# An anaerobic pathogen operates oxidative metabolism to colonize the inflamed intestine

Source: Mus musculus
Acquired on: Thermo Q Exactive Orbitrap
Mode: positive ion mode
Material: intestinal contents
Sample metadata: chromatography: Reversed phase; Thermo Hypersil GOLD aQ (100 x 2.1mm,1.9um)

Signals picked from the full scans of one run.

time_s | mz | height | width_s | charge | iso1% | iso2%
175 | 187.1443 | 2.4e6 | 4 | 2 | 21 | -
175 | 373.2809 | 1.3e6 | 4 | 1 | 20 | -
176 | 451.1494 | 1.3e6 | 5 | - | - | -
179 | 311.1238 | 1.8e6 | 5 | 1 | 17 | -
182 | 118.0862 | 2.2e6 | 6 | - | - | -
182 | 200.0919 | 1.4e6 | 4 | 1 | 10 | -
183 | 279.0976 | 3.2e6 | 5 | 1 | 14 | -
183 | 425.2394 | 3.2e6 | 4 | 1 | 21 | 3
184 | 187.1442 | 1.2e6 | 4 | 2 | 21 | -
187 | 219.1341 | 3.6e6 | 4 | 1 | 9 | 1
187 | 118.0862 | 2.2e6 | 4 | - | - | -
187 | 315.1702 | 1.2e6 | 4 | 1 | 20 | -
188 | 336.1553 | 2.6e6 | 4 | 1 | 17 | -
188 | 151.0391 | 1.2e6 | 6 | 1 | 10 | -
188 | 334.1608 | 1.2e6 | 4 | 1 | 12 | -
188 | 361.0764 | 8.9e5 | 6 | 1 | 14 | -
191 | 118.0862 | 2.2e6 | 2 | - | - | -
192 | 295.1290 | 1.9e6 | 4 | 1 | 15 | -
192 | 550.2721 | 1.4e6 | 4 | 1 | 24 | 5
192 | 227.1028 | 4.2e6 | 3 | - | - | -
194 | 227.1028 | 6.8e6 | 2 | - | - | -
195 | 271.1289 | 1.2e6 | 5 | 1 | 14 | -
195 | 304.1504 | 2.2e6 | 4 | 1 | 13 | -
196 | 246.1450 | 1.8e6 | 6 | - | - | -
196 | 453.1980 | 1.1e6 | 4 | 1 | 20 | 3
196 | 227.1027 | 7.8e6 | 4 | 1 | 11 | 1
197 | 331.1976 | 2.0e6 | 4 | 1 | 15 | -
197 | 260.1606 | 1.7e6 | 5 | 1 | 13 | -
197 | 286.1762 | 1.0e6 | 5 | 1 | 12 | -
198 | 118.0862 | 2.1e6 | 7 | - | - | -
199 | 398.1416 | 6.1e6 | 4 | 1 | 15 | 9
199 | 425.2395 | 1.7e6 | 3 | 1 | 24 | -
199 | 203.1392 | 5.6e6 | 4 | 1 | 11 | 1
200 | 118.0862 | 2.0e6 | 2 | - | - | -
200 | 362.1558 | 7.0e6 | 4 | 1 | 16 | 2
201 | 439.6768 | 1.1e6 | 4 | 2 | 40 | -
202 | 118.0862 | 2.0e6 | 3 | - | - | -
202 | 294.1813 | 1.4e6 | 4 | 1 | 18 | -
203 | 212.1493 | 1.7e6 | 2 | - | - | -
203 | 408.1137 | 1.3e6 | 4 | 1 | 16 | -
203 | 348.1401 | 1.1e6 | 4 | 1 | 14 | -
204 | 242.0999 | 1.9e6 | 2 | - | - | -
204 | 212.1494 | 1.9e6 | 2 | 1 | 10 | -
204 | 217.1048 | 1.4e6 | 3 | 1 | 9 | -
204 | 508.2616 | 1.0e6 | 4 | 1 | 22 | 5
205 | 242.0999 | 2.1e6 | 2 | 1 | 10 | -
205 | 118.0862 | 2.0e6 | 3 | - | - | -
205 | 461.2106 | 1.3e6 | 3 | 1 | 18 | 3
205 | 367.2050 | 2.5e6 | 4 | 1 | 19 | 5
206 | 384.1150 | 4.6e6 | 4 | 1 | 15 | 2
206 | 476.1989 | 9.3e5 | 9 | 1 | 18 | -
206 | 316.1867 | 1.3e6 | 4 | - | - | -
206 | 318.2023 | 1.2e6 | 4 | - | - | -
208 | 158.0813 | 9.2e5 | 6 | - | - | -
208 | 180.0880 | 1.2e6 | 3 | 1 | 8 | -
209 | 233.1497 | 5.9e6 | 4 | 1 | 11 | 1
209 | 98.5123 | 8.7e5 | 14 | - | - | -
209 | 421.1340 | 8.5e5 | 3 | - | - | -
209 | 368.1453 | 2.1e6 | 3 | 1 | 17 | -
209 | 158.0813 | 8.7e5 | 4 | - | - | -
209 | 412.1649 | 1.2e6 | 7 | - | - | -
210 | 173.1650 | 1.5e6 | 3 | 1 | 9 | -
210 | 281.1496 | 4.9e6 | 5 | - | - | -
211 | 376.1714 | 1.3e6 | 4 | 1 | 16 | -
211 | 98.5122 | 8.5e5 | 3 | - | - | -
212 | 304.1504 | 6.5e6 | 4 | - | - | -
212 | 118.0862 | 2.1e6 | 18 | - | - | -
213 | 219.1341 | 4.5e6 | 4 | 1 | 10 | -
213 | 336.2016 | 2.1e6 | 3 | 1 | 16 | -
213 | 189.1235 | 6.9e6 | 4 | 1 | 9 | 1
214 | 416.2868 | 1.0e6 | 4 | 1 | 19 | -
215 | 261.1446 | 3.8e6 | 4 | 1 | 12 | 1
215 | 417.1868 | 2.3e6 | 3 | 1 | 20 | 3
215 | 362.1558 | 2.0e6 | 4 | 1 | 17 | 2
215 | 247.1290 | 1.8e6 | 4 | 1 | 12 | -
215 | 463.2035 | 9.2e5 | 4 | 1 | 18 | -
215 | 243.1341 | 8.9e5 | 3 | 1 | 11 | -
216 | 492.1839 | 1.2e6 | 3 | 1 | 21 | -
217 | 341.1570 | 2.5e6 | 3 | 1 | 10 | -
217 | 98.5123 | 8.8e5 | 21 | - | - | -
217 | 474.1833 | 8.5e5 | 3 | - | - | -
218 | 246.1450 | 2.1e6 | 4 | 1 | 11 | -
219 | 290.1711 | 1.6e6 | 3 | - | - | -
220 | 187.1443 | 2.0e6 | 3 | 2 | 21 | -
220 | 373.2810 | 9.1e5 | 3 | 1 | 17 | -
220 | 419.1773 | 2.0e6 | 4 | 1 | 18 | 5
220 | 490.1604 | 9.6e5 | 4 | 1 | 20 | 4
221 | 217.0644 | 1.3e6 | 4 | - | - | -
221 | 331.1976 | 1.0e6 | 3 | 1 | 13 | -
221 | 340.1253 | 8.6e5 | 3 | 1 | 11 | -
222 | 237.1235 | 2.2e6 | 4 | 1 | 13 | -
222 | 228.0690 | 2.1e6 | 3 | 1 | 11 | 4
222 | 260.1606 | 2.8e6 | 4 | - | - | -
222 | 181.0497 | 1.5e6 | 2 | 1 | 10 | -
222 | 391.0871 | 1.1e6 | 4 | 1 | 19 | 3
223 | 279.1341 | 4.3e6 | 4 | 1 | 14 | -
223 | 181.0497 | 1.6e6 | 2 | 1 | 9 | -
225 | 395.1563 | 1.5e6 | 3 | 1 | 16 | -
225 | 223.1079 | 1.4e6 | 3 | 1 | 12 | -
226 | 118.0862 | 2.1e6 | 2 | - | - | -
227 | 356.1202 | 5.2e6 | 3 | 1 | 14 | -
227 | 274.1762 | 1.4e6 | 3 | 1 | 12 | -
227 | 361.1718 | 1.4e6 | 7 | 1 | 15 | -
227 | 118.0862 | 1.8e6 | 1 | - | - | -
228 | 307.1654 | 1.9e6 | 3 | 1 | 19 | -
228 | 242.1864 | 1.5e6 | 3 | 1 | 14 | -
229 | 118.0862 | 1.9e6 | 1 | - | - | -
230 | 249.1269 | 8.8e5 | 3 | - | - | -
230 | 348.1766 | 1.6e6 | 4 | 1 | 15 | -
230 | 304.1504 | 1.4e6 | 4 | 1 | 15 | -
231 | 247.1290 | 7.9e6 | 4 | 1 | 10 | 1
231 | 307.1401 | 1.3e6 | 3 | 1 | 15 | -
232 | 523.2913 | 1.2e6 | 3 | 2 | 46 | -
232 | 382.1707 | 1.1e6 | 3 | 1 | 17 | -
232 | 349.1965 | 9.1e5 | 3 | 3 | 42 | -
232 | 404.1528 | 9.1e5 | 3 | 1 | 18 | -
233 | 376.1715 | 7.7e6 | 3 | 1 | 16 | 2
233 | 203.1392 | 7.2e6 | 4 | 1 | 9 | 1
233 | 118.0862 | 2.3e6 | 5 | - | - | -
233 | 406.2009 | 1.5e6 | 3 | 2 | 39 | -
235 | 233.1497 | 3.1e6 | 3 | 1 | 11 | -
235 | 338.1709 | 1.5e6 | 3 | 1 | 17 | -
235 | 417.1867 | 1.4e6 | 3 | - | - | -
235 | 276.1707 | 9.3e5 | 3 | 1 | 17 | -
236 | 146.0601 | 8.6e5 | 4 | - | - | -
236 | 242.1863 | 2.0e6 | 3 | 1 | 13 | -
236 | 520.2250 | 1.4e6 | 3 | 1 | 22 | 4
236 | 391.2074 | 9.1e5 | 6 | 1 | 20 | -
236 | 216.1020 | 1.3e6 | 3 | 1 | 15 | 17
239 | 455.1629 | 2.6e6 | 3 | 1 | 18 | 2
240 | 491.1985 | 2.2e6 | 3 | 1 | 20 | 4
240 | 315.1662 | 8.9e5 | 3 | 1 | 14 | -
241 | 201.1473 | 3.3e6 | 3 | 2 | 24 | -
241 | 247.1290 | 4.7e6 | 3 | 1 | 10 | 1
241 | 401.2871 | 1.7e6 | 3 | 1 | 19 | -
241 | 477.2124 | 9.3e5 | 3 | 1 | 21 | -
242 | 332.2179 | 2.0e6 | 3 | 1 | 17 | -
243 | 267.1683 | 1.4e6 | 3 | 2 | 26 | -
243 | 362.1557 | 1.3e6 | 3 | 1 | 17 | -
243 | 533.3295 | 1.0e6 | 3 | 1 | 22 | -
244 | 258.1813 | 2.1e6 | 3 | 2 | 27 | -
245 | 376.1714 | 1.9e6 | 3 | 1 | 18 | -
245 | 515.3553 | 1.9e6 | 3 | 1 | 26 | 6
245 | 261.1446 | 6.8e6 | 3 | 1 | 12 | -
245 | 231.1705 | 6.3e6 | 2 | 1 | 11 | 1
245 | 243.1340 | 1.3e6 | 3 | 1 | 13 | -
245 | 361.0764 | 1.2e6 | 4 | 1 | 15 | -
246 | 378.1030 | 1.6e6 | 4 | 1 | 18 | 3
246 | 151.0391 | 1.3e6 | 4 | - | - | -
246 | 368.2292 | 1.2e6 | 3 | 1 | 16 | -
246 | 255.1340 | 1.5e6 | 3 | 1 | 12 | -
246 | 385.1175 | 9.3e5 | 3 | 1 | 15 | -
247 | 433.1930 | 2.1e6 | 6 | 1 | 18 | -
247 | 127.0390 | 1.2e6 | 3 | - | - | -
247 | 432.2453 | 9.4e5 | 3 | 1 | 19 | -
247 | 232.1544 | 4.1e6 | 1 | - | - | -
247 | 258.1688 | 1.6e6 | 3 | 2 | 26 | -
247 | 299.1238 | 8.7e5 | 3 | 1 | 16 | -
248 | 430.1920 | 1.2e6 | 3 | 1 | 18 | 4
249 | 387.1873 | 2.8e6 | 5 | 1 | 16 | 2
250 | 345.1305 | 3.2e6 | 3 | 1 | 16 | -
252 | 368.1452 | 1.5e6 | 3 | 1 | 20 | -
252 | 118.0862 | 1.9e6 | 6 | - | - | -
252 | 362.1557 | 7.4e6 | 3 | 1 | 15 | 2
252 | 389.6900 | 2.5e6 | 3 | 2 | 35 | -
252 | 397.2138 | 1.0e6 | 3 | 2 | 36 | -
253 | 348.1765 | 6.9e6 | 3 | 1 | 15 | -
253 | 417.2456 | 6.0e6 | 3 | 1 | 18 | 2
253 | 324.0747 | 9.9e5 | 3 | 1 | 12 | -
254 | 270.1925 | 2.8e6 | 3 | 1 | 13 | -
254 | 318.1660 | 6.1e6 | 3 | 1 | 14 | -
255 | 493.2505 | 1.8e6 | 2 | 1 | 19 | 5
255 | 269.1108 | 1.3e6 | 3 | 1 | 14 | -
256 | 118.0862 | 1.9e6 | 2 | - | - | -
256 | 222.0874 | 1.7e6 | 3 | 1 | 10 | -
256 | 491.1985 | 1.3e6 | 4 | 1 | 24 | 5
256 | 147.0442 | 1.2e6 | 4 | 1 | 9 | -
256 | 286.1398 | 8.7e5 | 3 | 1 | 16 | -
257 | 308.1969 | 1.7e6 | 3 | 1 | 18 | -
257 | 265.1768 | 9.3e5 | 3 | 3 | 39 | -
257 | 325.1395 | 4.3e6 | 3 | 1 | 18 | -
257 | 118.0862 | 1.9e6 | 2 | - | - | -
257 | 406.2085 | 1.2e6 | 3 | 1 | 23 | -
258 | 292.6919 | 8.7e5 | 3 | 2 | 30 | -
258 | 270.1336 | 4.7e6 | 3 | 1 | 14 | -
259 | 204.1365 | 1.6e6 | 3 | 2 | 25 | -
259 | 407.2653 | 9.7e5 | 3 | 1 | 26 | -
259 | 367.1500 | 1.7e6 | 10 | - | - | -
261 | 348.1765 | 1.2e6 | 3 | 1 | 15 | -
261 | 542.2514 | 8.5e5 | 2 | 2 | 43 | -
262 | 290.1710 | 8.3e5 | 3 | 1 | 15 | -
262 | 270.1924 | 6.6e6 | 3 | 1 | 13 | 1
263 | 206.0449 | 9.1e5 | 3 | 1 | 11 | -
263 | 362.1557 | 2.4e6 | 3 | 1 | 14 | -
263 | 304.1767 | 1.8e6 | 3 | 1 | 15 | -
264 | 304.1504 | 6.1e6 | 4 | 1 | 13 | 1
264 | 345.2132 | 9.5e5 | 3 | 1 | 17 | -
264 | 118.0862 | 1.9e6 | 7 | - | - | -
264 | 266.6476 | 4.4e6 | 3 | 2 | 28 | -
265 | 532.2881 | 5.1e6 | 3 | 1 | 27 | 4
266 | 118.0862 | 1.9e6 | 2 | - | - | -
266 | 435.2968 | 1.2e6 | 3 | 1 | 26 | -
266 | 280.1657 | 8.8e5 | 3 | 1 | 15 | -
266 | 229.1548 | 2.8e6 | 7 | - | - | -
267 | 253.1184 | 2.2e6 | 3 | 1 | 14 | -
268 | 118.0862 | 1.9e6 | 6 | - | - | -
269 | 229.1549 | 7.8e6 | 4 | 1 | 12 | 1
269 | 340.1253 | 8.5e5 | 2 | 1 | 15 | -
269 | 298.0969 | 3.9e6 | 3 | 1 | 10 | 5
269 | 584.8015 | 2.2e6 | 3 | 2 | 65 | -
270 | 390.2033 | 4.0e6 | 3 | 3 | 59 | -
270 | 271.1765 | 1.6e6 | 3 | 2 | 27 | -
270 | 85.0846 | 1.7e6 | 5 | - | - | -
271 | 337.1981 | 1.3e6 | 3 | 1 | 19 | -
271 | 344.1452 | 1.2e6 | 4 | - | - | -
272 | 280.1292 | 1.6e6 | 3 | 1 | 16 | -
273 | 595.3247 | 7.8e6 | 2 | 2 | 63 | -
273 | 191.0894 | 5.1e6 | 2 | 1 | 6 | -
273 | 396.1401 | 1.4e6 | 3 | 1 | 18 | -
273 | 226.0710 | 3.3e6 | 3 | 1 | 11 | -
273 | 151.0390 | 2.3e6 | 3 | 1 | 8 | -
274 | 191.0895 | 7.9e6 | 3 | 1 | 12 | -
274 | 304.1866 | 1.2e6 | 3 | - | - | -
274 | 181.0495 | 1.5e6 | 4 | 1 | 10 | -
274 | 412.2057 | 1.1e6 | 2 | 1 | 27 | -
275 | 206.1006 | 3.7e6 | 3 | 1 | 5 | 4
275 | 408.1135 | 1.9e6 | 3 | 1 | 17 | 3
275 | 265.6684 | 1.3e6 | 3 | 2 | 27 | -
275 | 409.1870 | 9.0e5 | 2 | 1 | 25 | -
275 | 391.0869 | 1.1e6 | 3 | 1 | 18 | -
275 | 209.1198 | 1.5e6 | 2 | - | - | -
276 | 239.1489 | 1.5e6 | 3 | 1 | 11 | -
276 | 256.1754 | 1.3e6 | 3 | 1 | 11 | -
276 | 332.2178 | 1.2e6 | 3 | 1 | 17 | -
277 | 247.1289 | 2.8e6 | 3 | 1 | 10 | -
277 | 231.1704 | 7.6e6 | 6 | 1 | 12 | -
278 | 295.1652 | 9.2e5 | 3 | 1 | 16 | -
278 | 456.7428 | 3.5e6 | 3 | 2 | 47 | -
278 | 304.8310 | 2.3e6 | 2 | 3 | 41 | -
278 | 375.1873 | 2.2e6 | 3 | 1 | 15 | -
278 | 509.2760 | 3.5e6 | 3 | 1 | 28 | 5
278 | 286.1397 | 2.4e6 | 3 | 1 | 13 | -
278 | 498.3398 | 5.3e6 | 4 | 1 | 25 | 4
278 | 85.0846 | 1.5e6 | 7 | - | - | -
279 | 255.1339 | 1.4e6 | 3 | 1 | 15 | -
279 | 376.1714 | 8.9e5 | 4 | 1 | 17 | -
280 | 366.1772 | 2.5e6 | 3 | 1 | 17 | -
281 | 304.1503 | 7.1e6 | 3 | 1 | 13 | 1
281 | 467.2501 | 9.6e5 | 2 | 1 | 21 | -
281 | 599.7647 | 2.8e6 | 2 | 2 | 59 | -
282 | 223.1078 | 4.6e6 | 3 | 1 | 11 | -
282 | 348.1553 | 1.2e6 | 4 | 1 | 18 | -
283 | 248.0918 | 1.9e6 | 3 | 1 | 14 | -
283 | 415.2244 | 8.7e5 | 3 | 2 | 43 | -
285 | 387.2966 | 4.2e6 | 3 | 1 | 20 | 2
285 | 316.1924 | 2.3e6 | 2 | 2 | 29 | -
286 | 147.0442 | 2.7e6 | 2 | 1 | 11 | -
286 | 376.1715 | 2.3e6 | 3 | 1 | 15 | 3
286 | 357.0816 | 8.4e5 | 3 | 1 | 19 | -
287 | 437.2396 | 4.3e6 | 3 | 1 | 21 | 3
287 | 118.0862 | 1.9e6 | 13 | - | - | -
287 | 330.2023 | 8.6e5 | 6 | - | - | -
287 | 204.1365 | 1.5e6 | 3 | 2 | 25 | -
287 | 288.1918 | 1.0e6 | 3 | 1 | 15 | -
287 | 407.2653 | 9.6e5 | 3 | 1 | 24 | -
288 | 417.1980 | 2.4e6 | 6 | - | - | -
289 | 261.1446 | 4.6e6 | 3 | 1 | 12 | 1
289 | 118.0862 | 1.9e6 | 2 | - | - | -
289 | 373.7239 | 1.3e6 | 3 | 2 | 37 | -
289 | 403.1823 | 1.0e6 | 3 | 1 | 16 | -
289 | 362.1557 | 4.7e6 | 4 | 1 | 15 | 2
289 | 384.7161 | 1.7e6 | 5 | 2 | 35 | -
290 | 237.1234 | 2.1e6 | 3 | 1 | 12 | -
290 | 304.1755 | 1.2e6 | 3 | 1 | 15 | -
291 | 338.1346 | 3.1e6 | 3 | 1 | 15 | -
291 | 332.1815 | 8.8e5 | 3 | 1 | 21 | 6
292 | 85.0848 | 1.2e6 | 1 | - | - | -
292 | 267.1340 | 9.8e5 | 3 | 1 | 13 | -
293 | 229.1548 | 7.6e6 | 7 | 1 | 12 | 1
293 | 138.0551 | 1.0e6 | 4 | 1 | 8 | -
293 | 192.0689 | 3.6e6 | 1 | - | - | -
294 | 118.0862 | 1.9e6 | 6 | - | - | -
294 | 160.0969 | 9.0e5 | 3 | 1 | 7 | -
294 | 410.1558 | 3.8e6 | 3 | 1 | 18 | 2
294 | 144.0656 | 1.0e6 | 4 | 1 | 6 | 18
295 | 192.0690 | 4.8e6 | 2 | 1 | 8 | 5
295 | 281.1132 | 1.5e6 | 3 | 1 | 15 | -
295 | 114.0913 | 1.3e6 | 2 | - | - | -
296 | 118.0862 | 1.9e6 | 4 | - | - | -
296 | 479.7877 | 1.3e6 | 2 | 2 | 43 | -
297 | 114.0913 | 1.8e6 | 3 | - | - | -
298 | 248.0919 | 1.8e6 | 3 | 1 | 15 | -
298 | 382.2085 | 8.7e5 | 2 | 2 | 39 | -
299 | 384.1766 | 2.7e6 | 3 | 1 | 20 | 2
299 | 318.1660 | 1.2e6 | 3 | 1 | 15 | -
299 | 274.1762 | 9.3e5 | 3 | 1 | 12 | -
300 | 295.1654 | 8.8e5 | 3 | 1 | 15 | -
300 | 118.0862 | 1.8e6 | 4 | - | - | -
301 | 376.1714 | 8.5e5 | 3 | 1 | 20 | -
302 | 295.1289 | 1.2e6 | 3 | 1 | 16 | -
303 | 396.1765 | 8.8e5 | 3 | 1 | 22 | -
303 | 303.0951 | 1.5e6 | 4 | 1 | 13 | -
303 | 118.0862 | 2.0e6 | 2 | - | - | -
303 | 561.2192 | 1.9e6 | 2 | 1 | 28 | 6
304 | 375.1874 | 1.7e6 | 3 | 1 | 18 | 7
304 | 467.2502 | 1.3e6 | 2 | 1 | 24 | -
306 | 408.7324 | 2.8e6 | 2 | 2 | 37 | -
306 | 304.1867 | 1.2e6 | 3 | 1 | 13 | -
306 | 709.3515 | 8.6e5 | 5 | 1 | 37 | 9
306 | 439.2244 | 4.8e6 | 3 | 2 | 51 | -
306 | 314.2073 | 1.0e6 | 4 | 1 | 17 | -
306 | 483.2450 | 8.7e5 | 3 | 1 | 22 | -
307 | 594.2866 | 8.7e5 | 3 | 2 | 54 | -
307 | 376.1714 | 1.6e6 | 4 | - | - | -
308 | 453.7375 | 1.7e6 | 2 | 2 | 43 | -
308 | 362.2073 | 8.5e5 | 3 | 1 | 20 | -
308 | 308.5272 | 6.1e6 | 3 | 3 | 47 | -
308 | 462.2872 | 2.9e6 | 3 | 2 | 50 | -
308 | 425.1917 | 8.8e5 | 5 | 1 | 23 | -
309 | 229.1184 | 3.8e6 | 3 | 1 | 10 | -
309 | 207.1493 | 2.8e6 | 3 | 1 | 12 | -
309 | 336.6711 | 2.7e6 | 4 | 2 | 35 | -
309 | 344.1452 | 2.1e6 | 4 | 1 | 15 | -
309 | 672.3350 | 1.0e6 | 4 | 1 | 39 | 9
310 | 378.2479 | 2.4e6 | 4 | 2 | 34 | -
310 | 252.5011 | 9.6e5 | 4 | 3 | 36 | -
312 | 235.6705 | 7.7e6 | 3 | 2 | 26 | -
312 | 382.1607 | 1.4e6 | 3 | 1 | 17 | -
312 | 470.3337 | 3.8e6 | 3 | 1 | 26 | 3
312 | 520.7541 | 8.5e5 | 2 | 2 | 50 | -
312 | 346.6899 | 3.3e6 | 3 | 2 | 32 | -
312 | 304.1503 | 2.3e6 | 3 | 1 | 15 | -
312 | 509.1879 | 1.9e6 | 5 | 1 | 24 | 4
312 | 692.3724 | 1.0e6 | 3 | 1 | 35 | 7
313 | 207.1017 | 3.2e6 | 3 | 1 | 13 | -
313 | 472.3243 | 1.2e6 | 3 | 1 | 22 | -
314 | 236.6658 | 1.8e6 | 3 | 2 | 23 | -
314 | 413.1415 | 1.0e6 | 2 | 1 | 18 | -
315 | 231.1704 | 5.2e6 | 2 | 1 | 12 | -
316 | 624.2147 | 2.1e6 | 4 | 1 | 29 | 6
316 | 209.1385 | 1.0e6 | 3 | 1 | 10 | -
316 | 453.2093 | 1.9e6 | 3 | 2 | 48 | -
317 | 453.2343 | 4.9e6 | 3 | 1 | 22 | 3
317 | 435.2401 | 2.7e6 | 4 | 2 | 44 | -
317 | 467.2501 | 9.7e5 | 3 | 1 | 22 | -
318 | 362.1920 | 1.3e6 | 3 | 1 | 17 | -
318 | 362.1556 | 9.8e5 | 3 | 1 | 17 | -
318 | 118.0862 | 1.9e6 | 14 | - | - | -
318 | 281.1495 | 1.9e6 | 3 | 1 | 15 | -
319 | 396.1401 | 3.3e6 | 3 | 1 | 19 | 2
320 | 337.1617 | 1.0e6 | 3 | 1 | 17 | -
321 | 324.1553 | 3.5e6 | 3 | 1 | 15 | -
321 | 281.1132 | 7.2e6 | 3 | 1 | 14 | 1
322 | 375.1873 | 8.2e5 | 3 | 1 | 16 | -
322 | 265.1547 | 7.6e6 | 3 | 1 | 16 | 1
322 | 295.1653 | 1.4e6 | 3 | 1 | 16 | -
324 | 362.1557 | 5.0e6 | 4 | 1 | 14 | 2
325 | 147.0441 | 1.8e6 | 1 | - | - | -
326 | 548.2564 | 1.1e6 | 3 | 1 | 22 | 5
327 | 263.1391 | 4.2e6 | 3 | 1 | 16 | -
327 | 147.0441 | 3.0e6 | 3 | 1 | 11 | -
327 | 374.1082 | 1.8e6 | 3 | 1 | 16 | -
327 | 357.0816 | 1.1e6 | 3 | 1 | 15 | -
328 | 300.2017 | 9.9e5 | 3 | 1 | 11 | -
328 | 248.1031 | 1.6e6 | 3 | 1 | 13 | -
329 | 433.2294 | 1.7e6 | 3 | 1 | 19 | 3
330 | 349.1506 | 1.1e6 | 3 | 1 | 17 | -
332 | 293.6997 | 2.5e6 | 3 | 2 | 30 | -
332 | 586.3923 | 9.6e5 | 3 | 1 | 28 | 5
332 | 118.0862 | 1.8e6 | 2 | - | - | -
334 | 430.3024 | 9.3e5 | 3 | 1 | 21 | -
334 | 215.6550 | 1.4e6 | 3 | 2 | 25 | -
335 | 396.1401 | 2.2e6 | 3 | 1 | 18 | 3
335 | 505.7852 | 2.5e6 | 3 | 2 | 47 | -
335 | 389.2392 | 1.4e6 | 2 | 1 | 19 | -
335 | 265.1547 | 2.8e6 | 3 | 1 | 13 | -
335 | 343.1611 | 9.8e5 | 3 | 1 | 16 | -
336 | 180.1363 | 8.5e5 | 3 | 2 | 16 | -
336 | 118.0862 | 1.9e6 | 4 | - | - | -
338 | 334.2125 | 1.3e6 | 3 | 1 | 22 | -
339 | 285.1082 | 1.1e6 | 3 | 1 | 14 | -
339 | 286.1398 | 3.7e6 | 4 | 1 | 14 | -
340 | 162.0550 | 2.4e6 | 1 | - | - | -
340 | 376.1713 | 1.3e6 | 3 | 1 | 15 | 3
340 | 436.2590 | 9.7e5 | 2 | 2 | 45 | -
340 | 536.2932 | 9.0e5 | 2 | 2 | 53 | -
341 | 316.1503 | 9.0e5 | 3 | 1 | 12 | -
341 | 162.0550 | 4.5e6 | 1 | 1 | 10 | -
341 | 312.1651 | 9.0e5 | 3 | 1 | 15 | -
341 | 439.2550 | 8.9e5 | 3 | 1 | 27 | -
341 | 437.0955 | 1.1e6 | 3 | 1 | 21 | -
341 | 295.1289 | 6.7e6 | 3 | 1 | 14 | 1
341 | 190.0499 | 1.1e6 | 2 | 1 | 11 | -
342 | 230.0425 | 3.3e6 | 3 | 1 | 11 | -
342 | 118.0862 | 1.9e6 | 8 | - | - | -
343 | 378.1294 | 1.0e6 | 3 | 1 | 19 | -
344 | 387.1914 | 1.0e6 | 3 | 1 | 25 | -
346 | 130.1591 | 1.9e6 | 3 | 1 | 10 | -
347 | 401.2031 | 1.3e6 | 5 | 1 | 19 | -
347 | 118.0862 | 1.8e6 | 3 | - | - | -
